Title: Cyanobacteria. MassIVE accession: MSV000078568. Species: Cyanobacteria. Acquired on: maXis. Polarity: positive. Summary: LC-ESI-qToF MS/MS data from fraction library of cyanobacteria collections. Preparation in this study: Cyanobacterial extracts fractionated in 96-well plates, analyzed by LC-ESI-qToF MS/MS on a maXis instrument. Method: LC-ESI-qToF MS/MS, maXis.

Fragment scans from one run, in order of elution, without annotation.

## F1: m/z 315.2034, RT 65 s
m/z 124.949 (I=50)
m/z 127.107 (I=54)
m/z 156.934 (I=64)
m/z 158.968 (I=71)
m/z 161.997 (I=53)
m/z 162.973 (I=53)
m/z 167.915 (I=70)
m/z 171.106 (I=61)
m/z 180.986 (I=64)
m/z 185.925 (I=54)
m/z 198.998 (I=83)
m/z 212.897 (I=66)
m/z 221.014 (I=69)
m/z 226.897 (I=66)
m/z 234.945 (I=54)
m/z 236.148 (I=67)
m/z 236.837 (I=76)
m/z 238.124 (I=63)
m/z 238.966 (I=66)
m/z 241.007 (I=59)
m/z 248.865 (I=61)
m/z 256.965 (I=40)
m/z 258.997 (I=50)
m/z 273.172 (I=74)
m/z 273.922 (I=100)
m/z 273.991 (I=56)
m/z 285.017 (I=79)
m/z 286.951 (I=61)
m/z 291.940 (I=69)
m/z 297.260 (I=60)
m/z 306.946 (I=50)
m/z 313.066 (I=50)
m/z 313.207 (I=100)
m/z 313.263 (I=61)

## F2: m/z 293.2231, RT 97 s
m/z 95.079 (I=13)
m/z 101.016 (I=15)
m/z 124.123 (I=13)
m/z 140.109 (I=25)
m/z 142.124 (I=11)
m/z 146.006 (I=15)
m/z 153.130 (I=15)
m/z 156.985 (I=16)
m/z 158.121 (I=13)
m/z 160.134 (I=100)
m/z 161.132 (I=12)
m/z 178.920 (I=12)
m/z 190.980 (I=15)
m/z 199.003 (I=15)
m/z 209.952 (I=11)
m/z 212.944 (I=14)
m/z 213.013 (I=15)
m/z 216.017 (I=14)
m/z 216.942 (I=15)
m/z 216.973 (I=7)
m/z 217.115 (I=12)
m/z 223.131 (I=11)
m/z 227.146 (I=14)
m/z 233.924 (I=11)
m/z 247.173 (I=12)
m/z 255.102 (I=15)
m/z 273.215 (I=47)
m/z 274.099 (I=12)
m/z 274.218 (I=28)
m/z 274.904 (I=16)
m/z 277.045 (I=17)
m/z 278.255 (I=15)
m/z 281.217 (I=11)
m/z 291.185 (I=12)

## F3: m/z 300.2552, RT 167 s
m/z 126.097 (I=42)
m/z 140.148 (I=92)
m/z 146.119 (I=40)
m/z 162.974 (I=87)
m/z 163.002 (I=28)
m/z 165.124 (I=28)
m/z 168.145 (I=29)
m/z 184.088 (I=29)
m/z 188.156 (I=28)
m/z 202.131 (I=28)
m/z 207.083 (I=43)
m/z 208.178 (I=28)
m/z 209.153 (I=29)
m/z 210.036 (I=28)
m/z 220.938 (I=28)
m/z 221.086 (I=31)
m/z 221.121 (I=28)
m/z 222.012 (I=27)
m/z 223.093 (I=80)
m/z 235.177 (I=37)
m/z 239.238 (I=27)
m/z 240.238 (I=29)
m/z 240.984 (I=100)
m/z 243.056 (I=30)
m/z 259.257 (I=29)
m/z 262.109 (I=37)
m/z 264.738 (I=28)
m/z 267.064 (I=50)
m/z 267.090 (I=28)
m/z 275.259 (I=29)
m/z 277.709 (I=34)
m/z 282.099 (I=28)
m/z 282.176 (I=34)
m/z 283.174 (I=28)
m/z 298.150 (I=42)
m/z 298.193 (I=48)

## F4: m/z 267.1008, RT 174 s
m/z 98.069 (I=64)
m/z 117.069 (I=46)
m/z 118.016 (I=47)
m/z 127.057 (I=51)
m/z 133.058 (I=49)
m/z 134.954 (I=53)
m/z 135.113 (I=48)
m/z 145.022 (I=61)
m/z 169.023 (I=53)
m/z 171.085 (I=58)
m/z 173.056 (I=49)
m/z 180.074 (I=66)
m/z 181.114 (I=52)
m/z 183.055 (I=51)
m/z 183.108 (I=60)
m/z 183.139 (I=49)
m/z 191.107 (I=58)
m/z 201.130 (I=47)
m/z 204.961 (I=49)
m/z 213.098 (I=60)
m/z 215.124 (I=51)
m/z 217.154 (I=60)
m/z 224.066 (I=67)
m/z 227.239 (I=53)
m/z 228.059 (I=54)
m/z 231.133 (I=54)
m/z 231.170 (I=69)
m/z 234.115 (I=48)
m/z 239.145 (I=49)
m/z 243.099 (I=53)
m/z 249.107 (I=72)
m/z 250.097 (I=57)
m/z 257.035 (I=52)
m/z 265.107 (I=47)
m/z 265.139 (I=91)
m/z 265.198 (I=100)

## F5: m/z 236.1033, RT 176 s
m/z 70.029 (I=23)
m/z 92.049 (I=28)
m/z 93.058 (I=33)
m/z 106.066 (I=100)
m/z 107.074 (I=99)
m/z 108.079 (I=29)
m/z 109.026 (I=26)
m/z 117.056 (I=22)
m/z 120.078 (I=46)
m/z 123.082 (I=24)
m/z 127.073 (I=22)
m/z 130.065 (I=25)
m/z 131.081 (I=22)
m/z 132.081 (I=48)
m/z 133.085 (I=26)
m/z 135.046 (I=22)
m/z 141.042 (I=31)
m/z 144.085 (I=29)
m/z 146.096 (I=47)
m/z 152.142 (I=22)
m/z 155.012 (I=26)
m/z 160.120 (I=26)
m/z 161.120 (I=23)
m/z 181.104 (I=28)
m/z 182.088 (I=34)
m/z 184.928 (I=30)
m/z 185.096 (I=33)
m/z 186.123 (I=26)
m/z 193.128 (I=23)
m/z 194.966 (I=26)
m/z 201.141 (I=23)
m/z 211.079 (I=25)
m/z 212.936 (I=25)
m/z 219.182 (I=30)
m/z 222.027 (I=22)
m/z 226.167 (I=24)

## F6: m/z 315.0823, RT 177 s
m/z 80.067 (I=48)
m/z 101.027 (I=52)
m/z 107.084 (I=42)
m/z 143.031 (I=61)
m/z 145.102 (I=77)
m/z 153.113 (I=40)
m/z 161.047 (I=43)
m/z 161.096 (I=46)
m/z 167.140 (I=37)
m/z 175.109 (I=37)
m/z 181.106 (I=41)
m/z 186.920 (I=37)
m/z 189.086 (I=41)
m/z 195.110 (I=41)
m/z 199.099 (I=39)
m/z 201.123 (I=37)
m/z 206.099 (I=37)
m/z 208.129 (I=44)
m/z 221.077 (I=100)
m/z 221.106 (I=40)
m/z 227.051 (I=37)
m/z 237.105 (I=48)
m/z 242.052 (I=40)
m/z 243.146 (I=37)
m/z 244.074 (I=44)
m/z 245.175 (I=70)
m/z 250.110 (I=38)
m/z 259.129 (I=63)
m/z 259.995 (I=63)
m/z 263.203 (I=39)
m/z 270.122 (I=37)
m/z 271.214 (I=41)
m/z 279.179 (I=45)
m/z 297.203 (I=44)
m/z 313.126 (I=43)
m/z 313.207 (I=95)

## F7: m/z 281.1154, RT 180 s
m/z 116.994 (I=42)
m/z 161.101 (I=100)
m/z 161.137 (I=44)
m/z 162.030 (I=42)
m/z 167.073 (I=44)
m/z 171.111 (I=69)
m/z 191.113 (I=48)
m/z 193.086 (I=42)
m/z 199.098 (I=71)
m/z 199.132 (I=42)
m/z 203.068 (I=56)
m/z 205.078 (I=50)
m/z 207.108 (I=46)
m/z 209.111 (I=50)
m/z 223.092 (I=59)
m/z 223.131 (I=56)
m/z 226.038 (I=41)
m/z 229.076 (I=47)
m/z 229.126 (I=82)
m/z 234.125 (I=84)
m/z 237.077 (I=47)
m/z 237.120 (I=68)
m/z 238.149 (I=43)
m/z 239.096 (I=98)
m/z 239.148 (I=53)
m/z 240.100 (I=63)
m/z 252.139 (I=90)
m/z 257.070 (I=42)
m/z 257.217 (I=48)
m/z 259.173 (I=42)
m/z 262.122 (I=82)
m/z 263.160 (I=59)
m/z 272.127 (I=43)
m/z 279.123 (I=76)
m/z 279.158 (I=44)
m/z 279.193 (I=48)

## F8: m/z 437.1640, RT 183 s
m/z 91.053 (I=24)
m/z 95.048 (I=24)
m/z 133.090 (I=23)
m/z 137.063 (I=25)
m/z 153.022 (I=22)
m/z 169.020 (I=26)
m/z 199.096 (I=22)
m/z 204.110 (I=24)
m/z 219.099 (I=21)
m/z 221.119 (I=24)
m/z 235.156 (I=23)
m/z 237.078 (I=22)
m/z 249.047 (I=22)
m/z 257.115 (I=23)
m/z 261.148 (I=31)
m/z 287.167 (I=21)
m/z 296.164 (I=23)
m/z 299.126 (I=23)
m/z 300.108 (I=26)
m/z 312.112 (I=23)
m/z 337.167 (I=24)
m/z 345.142 (I=21)
m/z 353.228 (I=25)
m/z 357.216 (I=33)
m/z 358.213 (I=28)
m/z 359.215 (I=28)
m/z 364.679 (I=21)
m/z 391.157 (I=24)
m/z 405.186 (I=24)
m/z 407.657 (I=25)
m/z 417.224 (I=38)
m/z 421.294 (I=28)
m/z 427.080 (I=22)
m/z 434.260 (I=22)
m/z 435.178 (I=59)
m/z 435.230 (I=100)

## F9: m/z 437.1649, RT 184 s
m/z 107.082 (I=29)
m/z 168.948 (I=25)
m/z 176.086 (I=29)
m/z 187.156 (I=29)
m/z 189.090 (I=67)
m/z 190.091 (I=47)
m/z 193.023 (I=28)
m/z 194.079 (I=26)
m/z 200.164 (I=34)
m/z 205.123 (I=25)
m/z 225.025 (I=32)
m/z 239.080 (I=31)
m/z 245.116 (I=28)
m/z 259.100 (I=27)
m/z 261.144 (I=51)
m/z 262.174 (I=30)
m/z 287.113 (I=27)
m/z 291.122 (I=36)
m/z 299.030 (I=36)
m/z 299.157 (I=27)
m/z 325.178 (I=26)
m/z 343.184 (I=33)
m/z 350.165 (I=34)
m/z 356.868 (I=30)
m/z 358.209 (I=46)
m/z 359.205 (I=34)
m/z 362.187 (I=39)
m/z 363.267 (I=26)
m/z 369.123 (I=29)
m/z 399.265 (I=27)
m/z 403.246 (I=29)
m/z 415.151 (I=32)
m/z 417.141 (I=28)
m/z 434.256 (I=45)
m/z 435.175 (I=42)
m/z 435.231 (I=100)

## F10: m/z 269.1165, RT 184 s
m/z 107.045 (I=40)
m/z 109.032 (I=57)
m/z 118.928 (I=45)
m/z 123.079 (I=41)
m/z 126.055 (I=46)
m/z 128.853 (I=47)
m/z 131.069 (I=46)
m/z 134.058 (I=46)
m/z 141.049 (I=41)
m/z 145.065 (I=51)
m/z 151.076 (I=37)
m/z 151.103 (I=43)
m/z 152.049 (I=51)
m/z 156.089 (I=42)
m/z 168.046 (I=56)
m/z 168.098 (I=46)
m/z 171.054 (I=55)
m/z 181.104 (I=42)
m/z 189.047 (I=41)
m/z 189.096 (I=48)
m/z 197.021 (I=55)
m/z 211.151 (I=56)
m/z 215.255 (I=61)
m/z 216.067 (I=51)
m/z 221.076 (I=48)
m/z 223.134 (I=42)
m/z 225.118 (I=47)
m/z 228.910 (I=65)
m/z 231.110 (I=57)
m/z 231.173 (I=40)
m/z 241.019 (I=43)
m/z 249.150 (I=55)
m/z 250.267 (I=39)
m/z 252.203 (I=42)
m/z 267.123 (I=100)
m/z 267.156 (I=48)

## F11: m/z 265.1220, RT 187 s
m/z 48.052 (I=9)
m/z 96.992 (I=12)
m/z 101.058 (I=10)
m/z 105.071 (I=14)
m/z 127.116 (I=10)
m/z 129.093 (I=21)
m/z 147.109 (I=10)
m/z 149.024 (I=9)
m/z 149.060 (I=12)
m/z 172.084 (I=10)
m/z 180.077 (I=10)
m/z 181.085 (I=12)
m/z 181.112 (I=10)
m/z 183.115 (I=12)
m/z 188.105 (I=10)
m/z 190.030 (I=10)
m/z 192.123 (I=10)
m/z 198.112 (I=10)
m/z 199.107 (I=16)
m/z 206.082 (I=10)
m/z 217.121 (I=13)
m/z 222.090 (I=12)
m/z 225.091 (I=19)
m/z 226.053 (I=10)
m/z 226.083 (I=10)
m/z 228.113 (I=14)
m/z 229.021 (I=12)
m/z 229.136 (I=12)
m/z 236.106 (I=11)
m/z 248.144 (I=13)
m/z 248.213 (I=10)
m/z 252.735 (I=10)
m/z 258.111 (I=12)
m/z 263.066 (I=11)
m/z 263.126 (I=100)
m/z 263.201 (I=17)

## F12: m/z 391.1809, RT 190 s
m/z 105.037 (I=16)
m/z 135.079 (I=21)
m/z 149.028 (I=52)
m/z 159.124 (I=22)
m/z 167.029 (I=20)
m/z 171.000 (I=17)
m/z 177.128 (I=16)
m/z 195.119 (I=16)
m/z 201.083 (I=27)
m/z 203.105 (I=23)
m/z 215.103 (I=33)
m/z 221.053 (I=16)
m/z 229.115 (I=16)
m/z 233.119 (I=32)
m/z 243.138 (I=17)
m/z 272.085 (I=17)
m/z 287.156 (I=23)
m/z 288.165 (I=17)
m/z 299.161 (I=17)
m/z 303.122 (I=32)
m/z 315.188 (I=34)
m/z 327.156 (I=51)
m/z 329.208 (I=28)
m/z 335.104 (I=18)
m/z 341.177 (I=21)
m/z 345.171 (I=24)
m/z 347.192 (I=18)
m/z 348.162 (I=17)
m/z 355.153 (I=17)
m/z 357.203 (I=35)
m/z 358.207 (I=22)
m/z 359.184 (I=84)
m/z 360.186 (I=23)
m/z 361.121 (I=24)
m/z 373.195 (I=32)
m/z 389.195 (I=100)
